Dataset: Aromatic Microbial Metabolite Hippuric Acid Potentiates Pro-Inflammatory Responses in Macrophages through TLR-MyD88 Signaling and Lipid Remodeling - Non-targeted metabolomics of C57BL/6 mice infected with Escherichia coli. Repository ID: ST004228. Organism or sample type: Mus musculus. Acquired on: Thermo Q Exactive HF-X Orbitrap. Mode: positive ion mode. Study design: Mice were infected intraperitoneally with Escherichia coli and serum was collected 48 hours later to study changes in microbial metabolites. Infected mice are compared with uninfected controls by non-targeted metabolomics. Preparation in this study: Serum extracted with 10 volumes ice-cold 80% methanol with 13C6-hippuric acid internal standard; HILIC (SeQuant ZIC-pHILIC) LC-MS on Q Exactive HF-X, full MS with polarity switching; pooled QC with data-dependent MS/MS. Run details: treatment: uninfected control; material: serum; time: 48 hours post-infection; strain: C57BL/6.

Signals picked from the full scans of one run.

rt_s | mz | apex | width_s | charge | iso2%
940 | 374.9177 | 2.6e6 | 57 | - | -
940 | 212.0990 | 1.3e6 | 5 | - | -
940 | 212.1024 | 6.1e5 | 7 | - | -
940 | 259.9669 | 3.9e5 | 136 | - | -
940 | 176.9763 | 3.7e5 | 18 | - | -
942 | 276.9310 | 3.3e5 | 11 | - | -
943 | 88.0760 | 5.1e6 | 15 | - | -
943 | 396.8997 | 2.3e6 | 7 | - | -
943 | 64.0161 | 1.4e6 | 5 | - | -
943 | 572.8638 | 7.1e5 | 7 | - | -
944 | 418.8816 | 1.6e6 | 7 | - | -
944 | 594.8460 | 6.8e5 | 6 | - | -
944 | 616.8279 | 4.7e5 | 7 | - | -
945 | 440.8636 | 1.3e6 | 7 | - | -
945 | 462.8456 | 1.1e6 | 6 | - | -
945 | 638.8099 | 3.8e5 | 6 | - | -
946 | 62.9820 | 1.4e6 | 5 | - | -
946 | 173.0813 | 7.2e5 | 24 | - | -
946 | 484.8277 | 4.1e5 | 7 | - | -
946 | 546.8283 | 3.1e5 | 6 | - | -
947 | 175.1194 | 1.4e6 | 16 | 1 | -
947 | 144.0659 | 3.5e5 | 18 | - | -
948 | 152.1285 | 1.6e6 | 44 | - | -
949 | 172.1336 | 2.1e6 | 11 | - | -
952 | 261.9622 | 4.6e5 | 18 | - | -
953 | 256.0594 | 4.0e5 | 7 | - | -
954 | 234.0776 | 4.8e6 | 42 | - | -
955 | 216.0670 | 4.3e5 | 39 | - | -
955 | 166.9754 | 3.8e5 | 27 | - | -
957 | 264.8995 | 5.0e6 | 29 | - | -
957 | 286.8814 | 3.2e6 | 26 | - | -
957 | 128.9360 | 4.5e5 | 20 | - | -
957 | 326.9000 | 4.4e5 | 19 | - | -
957 | 194.1157 | 3.7e5 | 28 | - | -
957 | 186.9445 | 3.4e5 | 30 | - | -
958 | 274.9008 | 7.4e5 | 17 | - | -
958 | 494.8650 | 5.8e5 | 26 | - | -
958 | 644.7931 | 3.7e5 | 12 | - | -
960 | 370.8640 | 7.0e5 | 26 | - | -
960 | 410.8824 | 6.5e5 | 28 | - | -
960 | 106.0460 | 6.3e5 | 19 | - | -
960 | 320.9049 | 5.1e5 | 18 | - | -
961 | 190.9544 | 5.1e5 | 19 | - | -
961 | 432.8645 | 4.3e5 | 11 | - | -
961 | 380.8896 | 4.0e5 | 17 | - | -
961 | 529.3584 | 3.8e5 | 7 | - | -
962 | 129.3806 | 6.3e5 | 13 | - | -
962 | 128.5290 | 5.5e5 | 7 | - | -
962 | 498.8106 | 4.5e5 | 20 | - | -
962 | 360.9233 | 4.3e5 | 19 | - | -
963 | 128.9508 | 6.4e6 | 10 | - | -
963 | 275.9142 | 3.3e6 | 19 | - | -
963 | 590.8573 | 3.0e6 | 12 | - | -
963 | 694.8492 | 2.7e6 | 16 | 1 | -
963 | 466.8433 | 2.3e6 | 13 | - | -
963 | 128.9425 | 2.0e6 | 18 | - | -
963 | 234.9109 | 1.5e6 | 8 | - | -
963 | 157.0839 | 1.4e6 | 22 | - | -
963 | 634.8210 | 1.1e6 | 12 | - | -
963 | 62.9810 | 6.7e5 | 9 | - | -
963 | 444.8745 | 5.9e5 | 17 | - | -
963 | 633.8517 | 5.6e5 | 16 | - | -
963 | 234.9080 | 5.2e5 | 13 | - | -
963 | 538.8289 | 4.6e5 | 21 | - | -
963 | 717.8343 | 4.1e5 | 18 | - | -
963 | 168.9293 | 3.9e5 | 16 | - | -
963 | 662.8297 | 3.4e5 | 11 | - | -
963 | 79.7245 | 3.3e5 | 17 | - | -
963 | 186.9572 | 3.2e5 | 9 | - | -
963 | 79.7239 | 3.2e5 | 18 | - | -
963 | 65.0131 | 3.2e5 | 13 | - | -
964 | 128.9657 | 2.3e6 | 11 | - | -
964 | 168.9506 | 1.6e6 | 15 | - | -
964 | 612.8394 | 1.5e6 | 12 | - | -
964 | 234.9253 | 1.3e6 | 18 | - | -
964 | 62.9820 | 8.8e5 | 20 | - | -
964 | 230.9469 | 8.2e5 | 19 | - | -
964 | 549.8695 | 7.6e5 | 12 | - | -
964 | 603.8213 | 7.4e5 | 15 | - | -
964 | 239.0894 | 7.3e5 | 20 | - | -
964 | 102.9745 | 6.6e5 | 17 | - | -
964 | 340.8948 | 6.0e5 | 9 | - | -
964 | 644.3412 | 5.0e5 | 10 | - | -
964 | 488.8701 | 4.9e5 | 12 | - | -
964 | 234.9468 | 4.1e5 | 19 | - | -
964 | 62.9858 | 4.1e5 | 10 | - | -
964 | 706.3420 | 3.9e5 | 15 | - | -
964 | 68.7335 | 3.2e5 | 20 | - | -
965 | 464.8837 | 6.4e6 | 17 | - | -
965 | 508.8477 | 4.9e6 | 17 | 1 | -
965 | 654.8307 | 4.8e6 | 15 | - | -
965 | 663.8489 | 2.8e6 | 13 | - | -
965 | 601.8484 | 2.7e6 | 11 | - | -
965 | 674.8400 | 2.7e6 | 12 | - | -
965 | 643.8394 | 2.0e6 | 16 | - | -
965 | 705.8401 | 1.9e6 | 13 | - | -
965 | 685.8305 | 1.9e6 | 13 | - | -
965 | 413.8738 | 1.6e6 | 13 | - | -
965 | 696.8218 | 1.2e6 | 15 | - | -
965 | 747.8315 | 1.1e6 | 15 | - | -
965 | 707.8126 | 8.5e5 | 11 | - | -
965 | 645.8120 | 7.5e5 | 15 | - | -
965 | 594.8027 | 7.2e5 | 9 | - | -
965 | 675.3414 | 5.7e5 | 11 | - | -
965 | 667.7942 | 5.5e5 | 17 | - | -
965 | 335.1259 | 5.1e5 | 23 | - | -
965 | 447.3487 | 4.4e5 | 13 | - | -
965 | 261.1215 | 4.1e5 | 31 | - | -
965 | 454.8463 | 4.1e5 | 15 | - | -
965 | 624.3317 | 3.9e5 | 7 | - | -
965 | 729.7950 | 3.6e5 | 10 | - | -
965 | 274.8740 | 3.5e5 | 17 | - | -
966 | 632.8487 | 6.5e6 | 15 | - | -
966 | 570.8482 | 5.7e6 | 16 | 1 | -
966 | 530.8296 | 5.7e6 | 16 | - | -
966 | 614.8121 | 4.2e6 | 15 | - | -
966 | 610.8667 | 4.0e6 | 17 | 1 | -
966 | 716.8311 | 4.0e6 | 15 | - | -
966 | 592.8301 | 3.7e6 | 15 | 1 | -
966 | 435.8561 | 3.6e6 | 13 | - | -
966 | 621.8577 | 3.5e6 | 11 | 1 | -
966 | 393.8648 | 3.5e6 | 12 | - | -
966 | 579.8662 | 2.5e6 | 12 | - | -
966 | 698.7945 | 2.4e6 | 12 | - | -
966 | 413.8610 | 2.3e6 | 15 | - | -
966 | 276.9150 | 2.2e6 | 18 | - | -
966 | 559.8571 | 2.1e6 | 11 | - | -
966 | 360.8786 | 2.0e6 | 12 | - | -
966 | 466.8561 | 1.9e6 | 11 | - | -
966 | 581.8393 | 1.8e6 | 10 | - | -
966 | 720.7766 | 1.6e6 | 10 | - | -
966 | 528.8570 | 1.6e6 | 11 | - | -
966 | 497.8568 | 1.5e6 | 12 | - | -
966 | 58.7290 | 1.4e6 | 20 | - | -
966 | 455.8655 | 1.4e6 | 7 | - | -
966 | 147.9985 | 1.3e6 | 23 | - | -
966 | 727.8222 | 1.2e6 | 12 | - | -
966 | 519.8385 | 1.2e6 | 13 | - | -
966 | 212.0333 | 1.1e6 | 23 | - | -
966 | 517.8659 | 1.1e6 | 16 | - | -
966 | 537.8752 | 1.0e6 | 15 | - | -
966 | 420.8676 | 9.1e5 | 11 | - | -
966 | 506.8748 | 8.8e5 | 16 | - | -
966 | 475.8747 | 8.2e5 | 15 | - | -
966 | 664.3506 | 7.5e5 | 9 | - | -
966 | 85.2201 | 7.2e5 | 17 | - | -
966 | 580.3680 | 6.1e5 | 8 | - | -
966 | 583.8117 | 5.6e5 | 13 | - | -
966 | 686.3322 | 5.4e5 | 12 | - | -
966 | 95.2183 | 4.7e5 | 17 | - | -
966 | 371.8828 | 4.6e5 | 15 | - | -
966 | 549.3680 | 4.5e5 | 4 | - | -
966 | 126.0553 | 4.3e5 | 29 | - | -
966 | 436.3576 | 4.0e5 | 16 | - | -
966 | 292.9087 | 3.3e5 | 27 | - | -
966 | 54.0929 | 3.3e5 | 15 | - | -
966 | 495.8837 | 3.2e5 | 17 | - | -
967 | 548.8662 | 6.7e6 | 17 | - | -
967 | 442.9016 | 4.7e6 | 19 | 1 | -
967 | 314.9033 | 2.8e6 | 17 | - | -
967 | 676.8126 | 2.6e6 | 13 | 1 | -
967 | 539.8480 | 1.8e6 | 12 | - | -
967 | 541.8208 | 1.7e6 | 11 | - | -
967 | 170.9506 | 1.5e6 | 19 | - | -
967 | 550.8387 | 1.2e6 | 10 | - | -
967 | 68.7272 | 1.2e6 | 18 | - | -
967 | 561.8300 | 1.1e6 | 10 | - | -
967 | 625.8032 | 1.0e6 | 9 | - | -
967 | 85.2193 | 9.0e5 | 17 | - | -
967 | 656.8028 | 8.5e5 | 6 | - | -
967 | 398.8859 | 7.5e5 | 13 | - | -
967 | 572.8075 | 6.4e5 | 11 | - | -
967 | 633.3503 | 5.4e5 | 13 | - | -
967 | 301.1416 | 5.0e5 | 13 | - | -
967 | 519.8262 | 5.0e5 | 9 | - | -
967 | 464.8579 | 4.9e5 | 12 | - | -
967 | 111.7102 | 4.6e5 | 18 | - | -
967 | 111.7113 | 3.6e5 | 17 | - | -
967 | 647.8391 | 3.4e5 | 8 | - | -
967 | 74.2290 | 3.4e5 | 17 | - | -
967 | 74.2284 | 3.3e5 | 17 | - | -
967 | 68.7330 | 3.1e5 | 18 | - | -
969 | 592.8043 | 5.3e6 | 13 | 1 | -
969 | 658.7762 | 4.3e6 | 13 | 1 | -
969 | 636.7940 | 4.1e6 | 15 | 1 | -
969 | 358.8933 | 3.1e6 | 18 | - | -
969 | 326.8739 | 2.6e6 | 25 | - | -
969 | 499.8291 | 2.0e6 | 11 | - | -
969 | 623.8305 | 1.8e6 | 9 | - | -
969 | 58.7286 | 1.7e6 | 16 | - | -
969 | 738.8132 | 1.6e6 | 15 | - | -
969 | 173.0789 | 1.5e6 | 27 | - | -
969 | 68.7265 | 1.4e6 | 19 | - | -
969 | 665.8216 | 1.2e6 | 13 | - | -
969 | 354.8957 | 1.2e6 | 15 | - | -
969 | 698.7689 | 1.2e6 | 15 | - | -
969 | 432.8385 | 9.3e5 | 25 | - | -
969 | 605.7938 | 8.7e5 | 12 | - | -
969 | 718.8038 | 8.2e5 | 7 | - | -
969 | 687.8032 | 7.0e5 | 13 | - | -
